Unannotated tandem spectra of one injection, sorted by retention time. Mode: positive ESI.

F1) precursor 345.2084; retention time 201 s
peakList <- data.frame(mz = c(70.014, 86.050, 110.030, 111.034, 138.030, 178.104, 183.121, 206.104, 223.132, 224.135, 229.132, 230.135, 251.131, 252.133),
  intensity = c(2788, 818, 9912, 569, 592, 2896, 728, 704, 10000, 1292, 3196, 586, 6675, 831))

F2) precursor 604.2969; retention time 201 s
peakList <- data.frame(mz = c(70.013, 86.049, 116.031, 120.041, 121.045, 211.119, 217.110, 229.132, 245.108, 263.118, 265.136, 312.139, 340.123, 360.180),
  intensity = c(922, 1650, 701, 10000, 779, 671, 3157, 1055, 1276, 785, 2605, 1398, 1456, 707))

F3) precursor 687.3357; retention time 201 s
peakList <- data.frame(mz = c(116.031, 169.103, 183.121, 197.101, 211.120, 223.131, 229.131, 230.091, 251.130, 255.150, 312.178, 352.214, 439.285, 461.281),
  intensity = c(767, 841, 667, 3064, 900, 1934, 10000, 687, 3535, 831, 3362, 734, 2915, 1849))

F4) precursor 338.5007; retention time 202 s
peakList <- data.frame(mz = c(70.014, 84.034, 110.030, 120.042, 129.064, 130.050, 147.078, 155.061, 184.080, 217.111, 226.132, 244.144, 248.130, 266.141),
  intensity = c(2583, 1948, 10000, 1048, 3274, 1157, 2325, 931, 908, 1257, 914, 6733, 1744, 1584))

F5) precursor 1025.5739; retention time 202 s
peakList <- data.frame(mz = c(342.169, 455.259, 554.331, 583.322, 584.325, 682.394, 683.395, 781.464, 782.466, 827.434, 828.434, 829.440, 926.508, 1025.574),
  intensity = c(1479, 1952, 964, 4651, 1656, 4036, 1686, 3499, 1854, 10000, 5894, 1652, 989, 8911))

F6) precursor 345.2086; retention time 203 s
peakList <- data.frame(mz = c(70.014, 86.050, 110.030, 138.031, 163.045, 178.104, 183.120, 206.103, 223.132, 224.134, 229.132, 251.130, 252.133, 330.177),
  intensity = c(2467, 765, 10000, 1093, 487, 3013, 947, 700, 9287, 1425, 3054, 8857, 801, 632))

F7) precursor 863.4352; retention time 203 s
peakList <- data.frame(mz = c(120.040, 169.066, 199.081, 227.080, 229.132, 316.152, 326.158, 473.235, 542.256, 548.269, 549.272, 613.328, 641.331, 863.436),
  intensity = c(1488, 2325, 1545, 5552, 7812, 1782, 5879, 2135, 2220, 6963, 2542, 1420, 2764, 10000))

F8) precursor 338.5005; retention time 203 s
peakList <- data.frame(mz = c(70.013, 84.033, 110.030, 111.034, 120.041, 129.065, 130.048, 147.079, 217.108, 226.105, 226.129, 240.106, 244.144, 266.143),
  intensity = c(1482, 1965, 10000, 1083, 1677, 2629, 1836, 3083, 2118, 1152, 1064, 1265, 7085, 1910))

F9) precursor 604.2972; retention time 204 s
peakList <- data.frame(mz = c(70.014, 86.050, 116.031, 120.041, 183.120, 211.119, 217.109, 218.114, 229.131, 245.108, 263.121, 265.134, 340.125, 360.180),
  intensity = c(1240, 2773, 2976, 10000, 2449, 1138, 6235, 1171, 2791, 2493, 1261, 2140, 1809, 1642))

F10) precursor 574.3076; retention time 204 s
peakList <- data.frame(mz = c(70.014, 110.030, 116.030, 142.052, 183.121, 187.080, 188.083, 211.119, 215.078, 229.132, 251.130, 326.194, 344.134, 494.232),
  intensity = c(668, 1832, 6836, 692, 1071, 10000, 738, 1104, 2346, 953, 1453, 752, 706, 942))

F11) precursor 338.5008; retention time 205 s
peakList <- data.frame(mz = c(70.014, 84.033, 110.029, 120.042, 129.065, 130.049, 147.079, 155.059, 184.077, 217.109, 226.130, 240.112, 244.144, 266.143),
  intensity = c(3918, 1874, 10000, 1490, 3723, 2394, 3860, 1393, 1107, 2252, 1146, 1142, 7959, 2057))

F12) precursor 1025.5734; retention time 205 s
peakList <- data.frame(mz = c(186.095, 229.131, 230.091, 342.169, 455.259, 583.322, 584.325, 682.397, 781.464, 782.463, 827.435, 828.440, 829.437, 1025.576),
  intensity = c(1218, 2629, 1138, 1179, 1355, 5322, 2124, 3167, 4197, 1812, 10000, 6572, 1078, 7573))

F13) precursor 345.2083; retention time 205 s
peakList <- data.frame(mz = c(70.014, 86.049, 104.991, 110.030, 116.030, 147.078, 163.045, 178.105, 223.132, 224.135, 229.133, 244.145, 251.131, 252.133),
  intensity = c(2527, 2234, 1117, 10000, 1271, 1107, 1859, 3140, 7319, 1356, 2433, 1600, 6440, 1111))

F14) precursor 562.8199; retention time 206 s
peakList <- data.frame(mz = c(118.046, 171.119, 199.081, 199.118, 227.080, 229.095, 245.107, 292.149, 326.158, 342.169, 344.169, 455.259, 472.286, 555.327),
  intensity = c(2262, 8032, 4978, 3318, 7441, 3025, 2520, 2573, 2407, 3975, 10000, 6572, 3772, 2561))

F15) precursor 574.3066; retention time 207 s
peakList <- data.frame(mz = c(70.014, 110.029, 116.031, 171.119, 187.080, 199.118, 211.119, 215.078, 229.132, 251.130, 344.168, 426.210, 474.740, 475.241),
  intensity = c(1693, 2306, 6392, 3867, 10000, 1060, 1086, 2322, 1598, 1757, 1500, 1813, 5449, 3706))

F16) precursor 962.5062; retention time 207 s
peakList <- data.frame(mz = c(217.109, 227.080, 245.107, 268.147, 326.158, 471.219, 473.234, 548.269, 549.273, 570.291, 740.402, 792.397, 793.401, 962.506),
  intensity = c(1637, 2413, 1814, 1479, 5190, 1827, 1555, 10000, 2959, 2448, 2637, 7671, 3621, 5811))

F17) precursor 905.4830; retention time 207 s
peakList <- data.frame(mz = c(120.041, 217.109, 227.079, 245.107, 247.122, 318.166, 344.169, 345.173, 491.249, 562.303, 588.303, 589.306, 659.339, 905.483),
  intensity = c(836, 1066, 1824, 1094, 1119, 1064, 10000, 1923, 948, 1254, 5483, 1851, 1677, 2024))

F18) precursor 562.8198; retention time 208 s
peakList <- data.frame(mz = c(120.041, 171.119, 199.081, 199.117, 227.079, 229.096, 245.106, 292.148, 342.168, 344.169, 427.263, 455.258, 456.264, 472.286),
  intensity = c(2078, 7803, 4324, 3625, 6665, 2283, 2898, 2482, 4204, 10000, 2026, 6899, 2029, 3052))

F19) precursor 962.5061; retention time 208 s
peakList <- data.frame(mz = c(217.109, 227.079, 245.107, 268.146, 326.157, 471.219, 473.233, 548.269, 549.273, 570.292, 740.403, 792.397, 793.402, 962.505),
  intensity = c(1490, 2510, 1779, 1543, 5498, 2074, 1544, 10000, 3188, 2313, 2578, 8003, 3833, 5864))

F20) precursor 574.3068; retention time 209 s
peakList <- data.frame(mz = c(70.014, 110.029, 116.030, 171.119, 187.080, 211.120, 223.135, 227.079, 229.132, 251.130, 344.167, 426.210, 474.739, 475.239),
  intensity = c(2087, 3799, 7886, 6260, 10000, 2761, 2242, 2268, 3572, 3757, 2302, 3015, 9766, 5474))

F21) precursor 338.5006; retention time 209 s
peakList <- data.frame(mz = c(70.014, 84.033, 110.030, 120.042, 129.065, 130.049, 147.078, 155.058, 217.110, 240.108, 244.144, 245.150, 266.143, 313.173),
  intensity = c(2081, 2069, 10000, 1860, 3015, 2159, 4683, 1202, 1486, 1257, 8647, 1136, 1742, 1364))

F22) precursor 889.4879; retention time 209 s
peakList <- data.frame(mz = c(155.048, 217.110, 229.132, 230.091, 245.107, 263.120, 286.158, 360.180, 383.218, 384.222, 399.193, 627.352, 628.358, 889.486),
  intensity = c(559, 1071, 3459, 630, 1422, 1136, 1118, 1039, 10000, 2487, 723, 3577, 1432, 2098))

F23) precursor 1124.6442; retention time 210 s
peakList <- data.frame(mz = c(342.169, 344.169, 455.259, 472.236, 583.323, 584.325, 653.402, 781.465, 782.467, 783.471, 926.507, 927.508, 928.510, 1124.646),
  intensity = c(1025, 1138, 1304, 1042, 4045, 1660, 974, 5312, 2302, 599, 10000, 5762, 1720, 5117))

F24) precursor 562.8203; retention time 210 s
peakList <- data.frame(mz = c(171.119, 199.082, 199.118, 227.079, 229.096, 229.132, 245.109, 247.106, 326.157, 342.169, 344.169, 455.261, 472.286, 555.326),
  intensity = c(8242, 4597, 2703, 5410, 3088, 3159, 1976, 2183, 2240, 3450, 10000, 6484, 3503, 2054))

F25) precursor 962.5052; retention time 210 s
peakList <- data.frame(mz = c(217.109, 227.080, 245.107, 268.146, 326.156, 471.221, 473.233, 548.270, 549.271, 570.292, 740.398, 792.398, 793.401, 962.507),
  intensity = c(1812, 2336, 2003, 1594, 4814, 2400, 1639, 10000, 3142, 2260, 2284, 7412, 3345, 5156))

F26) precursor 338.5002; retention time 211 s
peakList <- data.frame(mz = c(70.014, 84.033, 110.030, 120.041, 129.065, 130.050, 139.085, 147.080, 217.110, 226.104, 226.130, 244.145, 245.145, 266.143),
  intensity = c(2192, 2148, 10000, 2211, 4536, 2061, 1097, 2098, 1711, 1051, 1310, 7378, 1010, 1453))

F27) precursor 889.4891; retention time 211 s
peakList <- data.frame(mz = c(217.111, 229.132, 230.092, 244.109, 245.104, 263.120, 286.156, 360.177, 383.219, 384.219, 627.351, 628.350, 670.341, 889.488),
  intensity = c(686, 4209, 841, 760, 760, 1482, 1097, 1201, 10000, 2484, 3071, 1329, 537, 2634))

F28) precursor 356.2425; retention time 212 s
peakList <- data.frame(mz = c(86.048, 98.052, 154.126, 155.130, 197.138, 211.156, 239.155, 243.149, 244.152),
  intensity = c(400, 1324, 10000, 752, 2063, 1721, 444, 4214, 507))

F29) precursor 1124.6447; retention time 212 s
peakList <- data.frame(mz = c(342.169, 344.167, 455.260, 472.235, 583.322, 584.325, 653.406, 781.466, 782.467, 783.468, 926.506, 927.507, 928.511, 1124.645),
  intensity = c(1138, 950, 1087, 850, 3481, 1598, 746, 5342, 2423, 742, 10000, 5405, 1920, 4934))

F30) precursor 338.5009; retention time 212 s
peakList <- data.frame(mz = c(70.014, 84.034, 110.030, 120.041, 129.064, 130.049, 147.079, 184.077, 217.111, 226.132, 244.144, 245.147, 266.142, 313.171),
  intensity = c(1749, 1860, 10000, 2053, 2959, 1267, 3115, 857, 1796, 1785, 7026, 1107, 2233, 1221))

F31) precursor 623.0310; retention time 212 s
peakList <- data.frame(mz = c(289.925, 331.940, 351.947, 353.943, 393.960, 413.968, 415.965, 455.981, 475.988, 477.984, 540.003, 541.007, 558.014, 623.032),
  intensity = c(561, 647, 651, 400, 1613, 1069, 1259, 1313, 1615, 3214, 7879, 885, 2968, 10000))

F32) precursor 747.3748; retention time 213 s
peakList <- data.frame(mz = c(70.014, 86.049, 116.030, 211.119, 233.106, 234.108, 261.105, 262.107, 279.115, 372.181, 376.174, 377.180, 469.239, 470.237),
  intensity = c(796, 1075, 818, 479, 10000, 1897, 4714, 790, 1003, 983, 2397, 800, 1704, 488))

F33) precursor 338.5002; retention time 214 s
peakList <- data.frame(mz = c(70.014, 84.033, 110.030, 120.041, 129.065, 130.048, 147.078, 155.060, 182.081, 217.107, 226.132, 240.105, 244.144, 266.144),
  intensity = c(2330, 1837, 10000, 1079, 2429, 2083, 2866, 1088, 997, 1831, 1219, 1058, 6812, 1820))

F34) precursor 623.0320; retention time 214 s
peakList <- data.frame(mz = c(289.927, 331.938, 351.948, 393.960, 413.968, 415.964, 455.982, 475.988, 477.984, 478.981, 540.004, 541.009, 558.013, 623.031),
  intensity = c(508, 614, 669, 1605, 855, 1142, 1346, 1395, 2831, 597, 7577, 803, 2590, 10000))

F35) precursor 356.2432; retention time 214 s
peakList <- data.frame(mz = c(86.050, 98.052, 110.030, 154.125, 155.129, 163.043, 197.138, 211.157, 239.154, 243.149, 244.150, 356.242),
  intensity = c(854, 1301, 523, 10000, 928, 443, 1985, 1729, 833, 3347, 646, 655))

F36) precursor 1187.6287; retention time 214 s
peakList <- data.frame(mz = c(186.096, 229.132, 245.092, 342.168, 373.160, 455.258, 583.322, 584.328, 823.485, 827.436, 828.433, 829.443, 907.503, 1025.565),
  intensity = c(1271, 967, 1063, 1371, 1713, 2043, 6592, 2500, 874, 10000, 4580, 851, 1982, 1124))

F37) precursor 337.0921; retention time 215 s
peakList <- data.frame(mz = c(70.014, 83.996, 84.033, 110.029, 111.032, 120.042, 129.065, 130.049, 147.078, 168.080, 244.143, 266.144, 313.175, 337.089),
  intensity = c(3401, 850, 3066, 10000, 898, 1543, 2024, 1560, 2101, 804, 2986, 1089, 859, 1306))

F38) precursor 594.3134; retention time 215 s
peakList <- data.frame(mz = c(70.014, 110.028, 120.041, 129.063, 229.133, 245.092, 246.097, 332.131, 342.171, 343.171, 424.710, 455.261, 583.323, 584.320),
  intensity = c(1326, 1046, 969, 930, 1296, 10000, 1036, 2500, 2549, 1104, 949, 1301, 2954, 1908))

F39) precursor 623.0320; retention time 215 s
peakList <- data.frame(mz = c(229.131, 289.924, 331.937, 351.946, 393.962, 413.967, 415.964, 455.980, 475.987, 477.984, 540.003, 541.006, 558.015, 623.031),
  intensity = c(499, 441, 702, 858, 1480, 928, 1167, 1520, 1855, 3088, 8191, 746, 2959, 10000))

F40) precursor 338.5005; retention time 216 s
peakList <- data.frame(mz = c(70.014, 84.033, 110.030, 120.042, 129.064, 130.049, 147.080, 155.058, 217.108, 244.143, 245.106, 245.148, 248.127, 266.143),
  intensity = c(3887, 1719, 10000, 2620, 3376, 1775, 2900, 1698, 2451, 8652, 1409, 1903, 1726, 1449))

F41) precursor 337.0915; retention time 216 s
peakList <- data.frame(mz = c(70.013, 84.032, 110.030, 111.033, 120.041, 129.064, 130.049, 139.086, 147.078, 217.111, 226.130, 244.145, 266.140, 337.094),
  intensity = c(1753, 1569, 10000, 1011, 2517, 2683, 1395, 1041, 1826, 1312, 764, 3606, 821, 1115))

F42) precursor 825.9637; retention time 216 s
peakList <- data.frame(mz = c(227.080, 229.130, 230.090, 244.108, 245.094, 344.168, 395.257, 455.254, 583.325, 584.326, 626.352, 707.415, 725.424, 726.419),
  intensity = c(1848, 1848, 3984, 1875, 1808, 10000, 1433, 1440, 5171, 1688, 3000, 2927, 4790, 2083))

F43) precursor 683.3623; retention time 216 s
peakList <- data.frame(mz = c(70.013, 86.050, 213.063, 215.114, 217.062, 229.132, 230.091, 231.090, 243.112, 244.112, 251.132, 329.168, 355.175, 356.209),
  intensity = c(1100, 1584, 1108, 850, 1431, 5127, 10000, 847, 2382, 850, 746, 742, 1777, 992))

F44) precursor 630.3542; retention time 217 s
peakList <- data.frame(mz = c(70.015, 110.029, 187.080, 215.079, 229.132, 230.135, 251.132, 458.182, 607.323),
  intensity = c(686, 742, 2228, 776, 10000, 1295, 477, 611, 423))

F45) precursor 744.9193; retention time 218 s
peakList <- data.frame(mz = c(70.014, 169.103, 197.105, 229.132, 230.137, 338.124, 339.127, 409.199, 410.204, 437.195, 438.201, 550.285, 607.304, 625.379),
  intensity = c(964, 4299, 1201, 10000, 1392, 2360, 869, 3638, 1094, 5713, 1005, 2242, 920, 1174))

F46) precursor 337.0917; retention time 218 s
peakList <- data.frame(mz = c(70.014, 83.011, 84.033, 102.011, 110.030, 120.040, 129.064, 130.050, 139.087, 147.078, 226.131, 244.143, 292.970, 337.088),
  intensity = c(1647, 876, 2080, 742, 10000, 1532, 2142, 1123, 696, 1771, 1017, 3137, 758, 1017))

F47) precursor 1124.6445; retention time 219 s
peakList <- data.frame(mz = c(186.094, 230.095, 344.166, 455.256, 472.241, 583.324, 653.404, 682.392, 781.462, 782.473, 926.504, 927.504, 928.506, 1124.648),
  intensity = c(1177, 1030, 1647, 2529, 1360, 4189, 951, 1183, 5176, 2737, 10000, 6104, 1987, 6074))

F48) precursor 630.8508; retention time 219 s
peakList <- data.frame(mz = c(70.014, 110.029, 187.080, 215.077, 229.132, 230.134, 251.130),
  intensity = c(646, 835, 2810, 907, 10000, 1454, 686))

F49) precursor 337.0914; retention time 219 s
peakList <- data.frame(mz = c(70.014, 84.033, 110.030, 120.040, 129.064, 130.048, 147.079, 184.079, 217.108, 226.132, 244.144, 266.139, 292.969, 337.092),
  intensity = c(2489, 1569, 10000, 1353, 2600, 1986, 2310, 883, 1073, 726, 3455, 1069, 864, 2191))

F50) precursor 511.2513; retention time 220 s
peakList <- data.frame(mz = c(70.013, 84.031, 110.031, 120.041, 129.064, 130.027, 156.046, 226.130, 227.094, 228.098, 229.129, 255.093, 256.095, 283.093),
  intensity = c(651, 696, 634, 793, 452, 1227, 479, 558, 8081, 1511, 1501, 10000, 1055, 1914))

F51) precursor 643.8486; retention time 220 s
peakList <- data.frame(mz = c(70.014, 86.049, 199.082, 227.080, 241.134, 342.169, 344.170, 345.173, 455.260, 456.262, 472.236, 472.290, 583.325, 584.328),
  intensity = c(884, 846, 1982, 2981, 894, 2428, 10000, 1920, 2617, 1036, 847, 944, 5820, 1744))

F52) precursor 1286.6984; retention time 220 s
peakList <- data.frame(mz = c(342.168, 344.169, 455.260, 472.235, 583.323, 584.327, 585.329, 779.444, 907.500, 908.502, 926.506, 927.505, 928.513, 1124.646),
  intensity = c(1161, 1965, 1945, 2258, 8257, 2423, 1235, 1033, 2881, 1340, 10000, 4978, 1313, 1080))

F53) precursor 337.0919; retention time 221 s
peakList <- data.frame(mz = c(70.014, 84.033, 110.030, 111.034, 120.042, 129.064, 130.049, 147.079, 217.109, 226.133, 244.146, 274.133, 292.968, 337.091),
  intensity = c(2018, 1809, 10000, 692, 1000, 1696, 1735, 2659, 1571, 734, 3174, 752, 1032, 854))

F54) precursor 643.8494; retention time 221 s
peakList <- data.frame(mz = c(70.015, 199.080, 227.079, 229.095, 326.159, 342.170, 344.170, 345.173, 455.259, 472.234, 472.285, 555.331, 583.323, 584.322),
  intensity = c(1261, 1392, 3376, 1621, 1504, 2137, 10000, 2451, 2383, 1670, 1370, 1154, 5552, 2050))

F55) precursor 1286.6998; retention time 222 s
peakList <- data.frame(mz = c(342.165, 344.169, 455.258, 472.235, 583.323, 584.327, 779.443, 781.459, 907.501, 908.502, 926.506, 927.509, 928.514, 1124.650),
  intensity = c(1263, 2163, 1680, 2462, 7588, 2443, 953, 912, 2744, 1418, 10000, 5015, 1644, 912))

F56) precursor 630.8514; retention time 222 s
peakList <- data.frame(mz = c(110.030, 127.049, 187.080, 215.078, 215.115, 216.078, 229.132, 230.135, 251.133, 415.213, 416.214, 608.292),
  intensity = c(911, 428, 4067, 1349, 431, 442, 10000, 1335, 693, 1366, 583, 455))

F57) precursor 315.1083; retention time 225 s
peakList <- data.frame(mz = c(84.035, 98.932, 104.990, 110.030, 116.947, 129.068, 134.959, 149.026, 150.028, 152.974, 194.970),
  intensity = c(891, 1334, 4285, 792, 972, 559, 745, 10000, 1063, 581, 1089))

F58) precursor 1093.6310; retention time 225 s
peakList <- data.frame(mz = c(227.079, 247.108, 344.169, 345.172, 455.261, 472.233, 583.327, 584.331, 638.360, 865.493, 926.501, 927.510, 928.513, 1032.615),
  intensity = c(1661, 486, 10000, 3064, 815, 931, 1372, 775, 468, 494, 5522, 2441, 517, 561))

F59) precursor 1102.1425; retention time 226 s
peakList <- data.frame(mz = c(227.077, 344.170, 345.172, 472.235, 583.319, 584.327, 764.434, 818.984, 865.492, 926.505, 927.510, 928.514, 991.054, 1032.615),
  intensity = c(954, 10000, 2742, 923, 2134, 545, 495, 479, 529, 2632, 1709, 471, 814, 479))

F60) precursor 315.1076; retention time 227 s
peakList <- data.frame(mz = c(98.931, 104.991, 105.995, 110.029, 149.025, 150.029, 176.959, 194.969, 212.986, 292.973),
  intensity = c(994, 5020, 407, 587, 10000, 1310, 471, 679, 519, 459))

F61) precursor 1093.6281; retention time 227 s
peakList <- data.frame(mz = c(200.112, 227.081, 230.089, 247.104, 344.168, 345.170, 455.256, 472.246, 583.321, 584.322, 585.323, 926.507, 927.508, 928.510),
  intensity = c(473, 493, 580, 673, 10000, 1722, 546, 493, 1464, 985, 551, 3911, 2678, 610))

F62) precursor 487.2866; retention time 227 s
peakList <- data.frame(mz = c(132.044, 155.052, 188.115, 215.115, 216.115, 229.111, 245.146, 246.150, 257.108, 273.142, 274.149, 374.195, 379.105, 487.289),
  intensity = c(4536, 1086, 7031, 10000, 1447, 4133, 6621, 1054, 1697, 5371, 1060, 4094, 1182, 1151))

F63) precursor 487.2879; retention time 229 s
peakList <- data.frame(mz = c(70.013, 110.028, 132.044, 188.116, 189.119, 215.114, 216.116, 217.146, 229.110, 245.142, 246.148, 273.142, 374.196, 379.104),
  intensity = c(1578, 1346, 3279, 10000, 1769, 9824, 1190, 1327, 5142, 6870, 1666, 4204, 4604, 1428))

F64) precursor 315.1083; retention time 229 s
peakList <- data.frame(mz = c(98.931, 104.990, 105.994, 110.030, 116.946, 134.959, 149.026, 150.030, 152.975, 176.960, 194.973, 212.988),
  intensity = c(939, 3687, 512, 489, 797, 1039, 10000, 996, 479, 432, 1229, 1234))

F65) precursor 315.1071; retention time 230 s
peakList <- data.frame(mz = c(98.932, 104.990, 105.995, 116.945, 149.025, 150.029, 194.972, 212.991, 292.970),
  intensity = c(1102, 4082, 413, 644, 10000, 1619, 689, 476, 907))

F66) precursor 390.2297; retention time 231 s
peakList <- data.frame(mz = c(70.012, 84.033, 86.050, 110.028, 120.042, 132.043, 148.990, 149.995, 188.116, 189.119, 231.125, 245.146, 277.136, 278.138),
  intensity = c(845, 1188, 1328, 820, 1715, 3271, 3977, 1112, 10000, 1099, 1290, 2020, 3176, 1029))

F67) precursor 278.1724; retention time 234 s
peakList <- data.frame(mz = c(91.008, 105.027, 117.029, 155.053, 178.048, 179.056, 191.058, 192.063, 203.059, 204.067, 205.075, 218.084, 233.110, 278.172),
  intensity = c(4043, 5903, 6582, 4355, 2739, 3408, 10000, 2373, 2698, 3323, 5591, 6519, 8857, 4583))

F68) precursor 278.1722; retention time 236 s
peakList <- data.frame(mz = c(91.008, 105.027, 117.030, 155.052, 178.048, 179.056, 191.058, 192.063, 203.059, 204.067, 205.075, 218.085, 233.110, 278.173),
  intensity = c(4775, 5630, 7646, 4468, 2781, 3826, 10000, 2507, 2930, 3386, 5640, 6826, 7891, 4104))

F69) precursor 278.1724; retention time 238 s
peakList <- data.frame(mz = c(91.009, 105.027, 117.030, 155.052, 178.048, 179.056, 191.057, 192.064, 203.059, 204.067, 205.075, 218.084, 233.110, 278.173),
  intensity = c(4465, 6191, 7544, 4192, 3093, 4106, 10000, 2815, 2678, 3438, 5425, 5972, 7681, 3452))

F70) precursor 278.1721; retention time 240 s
peakList <- data.frame(mz = c(91.008, 105.027, 117.030, 129.032, 155.053, 179.056, 191.058, 192.064, 203.060, 204.066, 205.075, 218.085, 233.110, 278.173),
  intensity = c(5010, 5947, 7026, 3225, 4080, 4067, 10000, 3005, 2932, 3413, 6396, 7290, 9009, 4070))

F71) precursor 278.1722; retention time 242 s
peakList <- data.frame(mz = c(91.008, 105.027, 117.030, 155.052, 178.048, 179.057, 191.058, 192.064, 203.060, 204.068, 205.075, 218.085, 233.110, 278.172),
  intensity = c(4854, 6680, 7349, 5181, 2625, 3223, 10000, 2690, 2781, 3252, 4543, 7212, 7954, 4587))

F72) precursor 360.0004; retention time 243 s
peakList <- data.frame(mz = c(104.991, 105.993, 110.029, 129.063, 130.051, 136.038, 154.024, 156.043, 163.044, 213.057, 256.940, 292.970),
  intensity = c(4419, 684, 1071, 839, 676, 698, 486, 529, 10000, 599, 1226, 1685))

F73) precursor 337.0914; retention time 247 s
peakList <- data.frame(mz = c(70.013, 84.032, 98.931, 104.952, 110.030, 120.041, 129.065, 130.047, 147.079, 176.087, 217.111, 226.130, 244.144, 248.132),
  intensity = c(1683, 989, 1309, 870, 10000, 1285, 3479, 1995, 2098, 950, 1221, 1118, 1843, 942))

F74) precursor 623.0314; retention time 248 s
peakList <- data.frame(mz = c(289.929, 331.938, 351.947, 393.959, 413.968, 415.962, 455.981, 475.986, 477.983, 478.985, 540.003, 541.007, 558.014, 623.032),
  intensity = c(514, 716, 564, 1645, 1007, 1122, 1522, 1837, 3161, 444, 7511, 645, 3178, 10000))

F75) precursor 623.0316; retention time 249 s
peakList <- data.frame(mz = c(287.929, 289.924, 331.939, 351.948, 393.962, 413.967, 415.965, 455.981, 475.988, 477.982, 540.003, 541.005, 558.015, 623.032),
  intensity = c(553, 585, 1016, 732, 2054, 1367, 1372, 1428, 2430, 3633, 9135, 938, 3568, 10000))

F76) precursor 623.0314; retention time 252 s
peakList <- data.frame(mz = c(289.927, 331.941, 351.947, 393.961, 413.970, 415.964, 455.980, 457.977, 475.988, 477.983, 540.002, 541.004, 558.014, 623.032),
  intensity = c(373, 914, 577, 1402, 953, 1065, 1292, 435, 1783, 2826, 7401, 689, 2955, 10000))

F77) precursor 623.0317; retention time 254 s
peakList <- data.frame(mz = c(289.925, 331.939, 351.951, 393.961, 413.970, 415.963, 455.982, 457.975, 475.989, 477.984, 540.003, 541.004, 558.014, 623.031),
  intensity = c(470, 554, 414, 1508, 960, 743, 1038, 391, 1251, 2771, 7051, 714, 2183, 10000))

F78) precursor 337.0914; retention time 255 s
peakList <- data.frame(mz = c(70.015, 84.033, 110.030, 120.041, 129.066, 130.049, 147.078, 240.101, 244.145, 266.146, 274.954, 292.969, 335.206, 337.092),
  intensity = c(2321, 2008, 10000, 1000, 1917, 1809, 2505, 1099, 2710, 969, 1076, 1099, 947, 3054))

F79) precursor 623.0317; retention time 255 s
peakList <- data.frame(mz = c(331.939, 351.948, 393.962, 413.968, 415.963, 455.981, 475.989, 477.984, 540.003, 541.006, 558.015, 623.033),
  intensity = c(757, 606, 1167, 913, 895, 1278, 1470, 2904, 7876, 1064, 2818, 10000))

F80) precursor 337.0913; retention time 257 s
peakList <- data.frame(mz = c(83.012, 84.032, 98.933, 110.030, 129.065, 139.088, 147.079, 155.061, 184.078, 226.131, 244.145, 252.951, 274.961, 337.093),
  intensity = c(1042, 1034, 1420, 10000, 1190, 878, 1378, 1403, 1025, 1329, 1075, 845, 870, 3569))

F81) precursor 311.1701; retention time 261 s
peakList <- data.frame(mz = c(111.002, 125.022, 153.021, 181.093, 191.077, 209.092, 210.095, 237.091),
  intensity = c(1072, 433, 2827, 851, 1622, 10000, 1115, 1022))

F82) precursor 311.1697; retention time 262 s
peakList <- data.frame(mz = c(83.002, 110.029, 125.020, 149.026, 153.020, 181.022, 181.092, 185.046, 191.080, 209.091, 210.095, 237.090, 238.089, 309.316),
  intensity = c(735, 682, 753, 901, 2952, 1126, 729, 682, 2354, 10000, 1671, 1536, 611, 540))

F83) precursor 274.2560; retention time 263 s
peakList <- data.frame(mz = c(88.030, 98.932, 106.044, 109.059, 119.043, 134.961, 137.059, 230.227, 256.245, 257.246, 274.256),
  intensity = c(1431, 692, 715, 434, 375, 278, 348, 707, 1278, 332, 10000))

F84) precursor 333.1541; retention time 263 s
peakList <- data.frame(mz = c(104.992, 149.026, 150.030),
  intensity = c(2035, 10000, 1188))

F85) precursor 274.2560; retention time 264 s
peakList <- data.frame(mz = c(88.030, 98.931, 101.907, 102.047, 106.045, 134.958, 215.959, 230.221, 256.242, 274.255),
  intensity = c(1080, 547, 522, 367, 547, 482, 337, 533, 1215, 10000))

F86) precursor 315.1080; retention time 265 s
peakList <- data.frame(mz = c(70.014, 98.932, 104.990, 111.037, 147.078, 149.025, 155.033, 194.973),
  intensity = c(850, 601, 2974, 553, 681, 10000, 601, 1010))

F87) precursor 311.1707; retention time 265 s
peakList <- data.frame(mz = c(98.930, 104.991, 107.007, 111.003, 149.029, 153.021, 163.079, 191.079, 193.058, 209.093, 210.100, 237.090, 238.090, 309.148),
  intensity = c(521, 1196, 529, 1364, 1265, 3608, 981, 2529, 713, 10000, 1080, 1740, 590, 590))

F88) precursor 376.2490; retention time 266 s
peakList <- data.frame(mz = c(125.033, 126.017, 208.117, 209.103, 210.107, 218.104, 275.157, 292.185, 293.172, 294.173, 302.171, 303.171, 358.238, 376.249),
  intensity = c(212, 167, 431, 1328, 157, 559, 765, 2708, 1212, 313, 2825, 484, 399, 10000))

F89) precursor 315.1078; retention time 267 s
peakList <- data.frame(mz = c(81.022, 83.038, 95.006, 95.040, 98.929, 104.991, 107.043, 109.060, 123.077, 134.960, 149.025, 150.026, 194.971, 212.986),
  intensity = c(1748, 1148, 659, 3164, 800, 3511, 793, 3274, 1126, 555, 10000, 563, 563, 793))

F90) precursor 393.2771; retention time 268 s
peakList <- data.frame(mz = c(209.103, 292.185, 293.172, 302.171, 376.249, 377.253),
  intensity = c(609, 1243, 705, 1235, 10000, 2296))

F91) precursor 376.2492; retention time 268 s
peakList <- data.frame(mz = c(125.032, 126.016, 208.121, 209.103, 218.104, 219.090, 275.158, 292.184, 293.171, 294.177, 302.170, 303.176, 358.238, 376.249),
  intensity = c(344, 390, 823, 1763, 895, 333, 1157, 3506, 1642, 218, 2455, 673, 393, 10000))

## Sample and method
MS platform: impact HD
Medium: DSMZ medium 535
Extract: water
Setting: growth temperature 28 C
Run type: medium control
Title: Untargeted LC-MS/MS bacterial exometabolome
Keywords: Natural products
MassIVE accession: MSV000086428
